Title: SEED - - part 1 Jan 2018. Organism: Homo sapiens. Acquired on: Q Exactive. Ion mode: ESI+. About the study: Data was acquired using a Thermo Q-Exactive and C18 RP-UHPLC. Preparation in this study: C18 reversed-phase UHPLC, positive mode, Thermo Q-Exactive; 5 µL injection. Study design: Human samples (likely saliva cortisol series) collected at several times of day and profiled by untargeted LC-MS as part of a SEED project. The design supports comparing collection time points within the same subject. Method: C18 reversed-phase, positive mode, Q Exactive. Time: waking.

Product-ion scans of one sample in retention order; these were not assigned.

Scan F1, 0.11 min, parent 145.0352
strong (>30%): 84.9598 122.0192
medium (5-30%): 97.0075 102.9702 120.9808 121.9662
weak (<5%): 56.9653 99.0439

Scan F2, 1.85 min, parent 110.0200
strong (>30%): 87.0041
medium (5-30%): 56.9653 79.0180 88.0232 96.0093
weak (<5%): 72.9373 77.9988 86.0065 88.0042 90.9477 97.0095

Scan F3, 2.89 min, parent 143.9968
strong (>30%): 79.0181 84.9598 88.0233 122.0193
medium (5-30%): 56.9653 102.9703 120.0236 120.9809
weak (<5%): 70.0129 97.0077 97.0283 99.0442 121.9663 134.0124

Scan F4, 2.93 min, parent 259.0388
strong (>30%): 213.0071
medium (5-30%): 169.0170 187.0281 194.9959 231.0172
weak (<5%): 56.9653 86.0968 120.0809 168.9977

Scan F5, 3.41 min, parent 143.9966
strong (>30%): 79.0180 84.9597 88.0231 122.0191
medium (5-30%): 56.9652 70.0128 97.0076 102.9702 120.0235 120.9808 121.9659
weak (<5%): 97.0283 99.0440 134.0123

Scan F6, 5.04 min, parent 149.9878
strong (>30%): 67.9352 87.0040 105.0334 122.0191 126.9720
medium (5-30%): 86.0064 96.0092 99.0033 113.9635 128.0194 131.9740 140.0301 140.9512 144.9829

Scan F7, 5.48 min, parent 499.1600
strong (>30%): 98.9752 116.9858 143.0015 161.0122 185.0122 251.0590 471.1677 499.1631
medium (5-30%): 124.9908 203.0227 259.0637 277.0739 295.0847 453.1571

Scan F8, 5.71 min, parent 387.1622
strong (>30%): 172.9427 190.9532 341.1306
medium (5-30%): 56.9652 136.9211 154.9319 323.1196 342.1345 359.1409
weak (<5%): 195.9580 208.9638 213.9694 305.1086 364.1455

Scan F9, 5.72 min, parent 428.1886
strong (>30%): 172.9427 190.9533 341.1307
medium (5-30%): 154.9321 323.1194 342.1335 359.1413 364.1463
weak (<5%): 56.9652 136.9210 208.9636 305.1072

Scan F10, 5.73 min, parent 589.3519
strong (>30%): 120.9566 289.1439
medium (5-30%): 155.0702 172.9431 190.9536 341.1310
weak (<5%): 71.0860 258.1562 290.1480 323.1200

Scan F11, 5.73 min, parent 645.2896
strong (>30%): 89.9637 187.9310
medium (5-30%): 113.9636 131.9740 169.9198 205.9417 211.9313 259.1347 339.0923
weak (<5%): 67.9435 107.9740 229.9406 357.1049 489.8911

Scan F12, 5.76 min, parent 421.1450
strong (>30%): 131.9742 148.9767 149.9849 229.9409
medium (5-30%): 113.9637 130.9667 211.9312 228.9343 318.1730
weak (<5%): 98.0538 175.0011

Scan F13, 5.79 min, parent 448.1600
strong (>30%): 117.9595 135.9697 157.9906 215.9272 233.9373
medium (5-30%): 115.9639 133.9746 213.0943 213.9309 213.9696 243.1051 379.1092 383.1593 384.1137

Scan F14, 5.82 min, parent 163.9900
strong (>30%): 72.9374 100.0244 105.0335 113.9636 131.9740 139.9822 140.0297
medium (5-30%): 83.0606 90.9478 106.0368 116.9663 118.0352 140.9715 142.0255

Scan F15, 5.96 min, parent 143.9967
strong (>30%): 79.0180 88.0232 121.9661
medium (5-30%): 56.9652 62.9294 70.0128 84.9598 102.9702 122.0192
weak (<5%): 81.0146 90.0195 97.0284 103.9555 120.9808

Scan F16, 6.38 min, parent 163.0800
strong (>30%): 105.0335 113.9638 140.0299
medium (5-30%): 72.9374 84.9597 100.0243 118.0351 131.9742 139.9822 140.9727
weak (<5%): 56.9654 116.9661 121.9564 154.9908

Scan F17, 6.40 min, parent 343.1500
strong (>30%): 105.0335 163.0755
weak (<5%): 69.9595 156.8084

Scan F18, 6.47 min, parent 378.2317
strong (>30%): 319.1953 337.2039 355.2153
medium (5-30%): 76.9911 141.1416 147.0300 243.0910 261.0996 338.2089 356.2203

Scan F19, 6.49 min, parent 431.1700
strong (>30%): 113.9638 131.9743 211.9311 287.1673
medium (5-30%): 159.0450 285.1500
weak (<5%): 87.9536

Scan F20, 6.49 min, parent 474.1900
strong (>30%): 115.9641 133.9749 213.9320
medium (5-30%): 113.9638 155.9954 172.9431 181.0518 183.0682 213.9691 231.9431 269.1407 369.1635 387.1339 405.1456

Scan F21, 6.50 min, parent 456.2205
strong (>30%): 172.9428 190.9534 351.1516 369.1620
medium (5-30%): 56.9652 154.9322 370.1651 387.1725
weak (<5%): 89.0597 136.9225 208.9638 333.1415 352.1553 392.1784

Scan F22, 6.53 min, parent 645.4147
strong (>30%): 120.9567 317.1760
medium (5-30%): 190.9530 318.1808 369.1613
weak (<5%): 56.9554 59.0199 87.9371 88.9551 89.0596 92.8940 138.9660 177.1115

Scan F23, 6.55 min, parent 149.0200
strong (>30%): 67.9352 105.0335 126.9723 140.9512 144.9828 149.0238
medium (5-30%): 86.0064 93.0706 95.0310 121.0285 121.9658 122.0190 123.9646 140.0290

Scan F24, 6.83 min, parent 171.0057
strong (>30%): 122.0192 149.9405 150.0143
medium (5-30%): 90.9033 99.0034 131.9298 132.0038 148.9772 155.9750
weak (<5%): 72.0443 86.0966 129.0308 130.9669 167.9507

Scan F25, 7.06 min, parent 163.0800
strong (>30%): 105.0334 113.9637
medium (5-30%): 72.9375 80.9453 90.9474 100.0245 118.0348 131.9742 139.9829 140.0300

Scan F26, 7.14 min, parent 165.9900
strong (>30%): 84.9597 102.9702
medium (5-30%): 120.9808 124.0869 142.9670 143.9968
weak (<5%): 83.0605 115.9640 120.0807 125.0822 125.9860 138.9915

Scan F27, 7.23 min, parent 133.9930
strong (>30%): 89.0020 90.0007 91.0005 99.0059
medium (5-30%): 98.0072 100.0057 101.0113 108.0110 117.9594 119.9571 120.9652 121.9568
weak (<5%): 102.0102 118.9594

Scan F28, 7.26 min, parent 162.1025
strong (>30%): 105.0334 113.9638 131.9742 162.1024
medium (5-30%): 72.9374 100.0240 116.9657 118.0349 118.9677 121.9569 136.0872 139.9818 140.0300

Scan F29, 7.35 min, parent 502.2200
strong (>30%): 115.9640 209.0825 213.9312 433.1751
medium (5-30%): 130.9998 133.9748 155.9954 181.0519 195.0672 211.0994 231.9418 297.1687 397.1548 415.1649

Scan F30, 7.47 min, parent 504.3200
strong (>30%): 375.1719 431.2361
medium (5-30%): 57.0704 66.9863 80.9985 94.9424 180.9396 263.0460 319.1102 366.2985 487.2958 488.3033
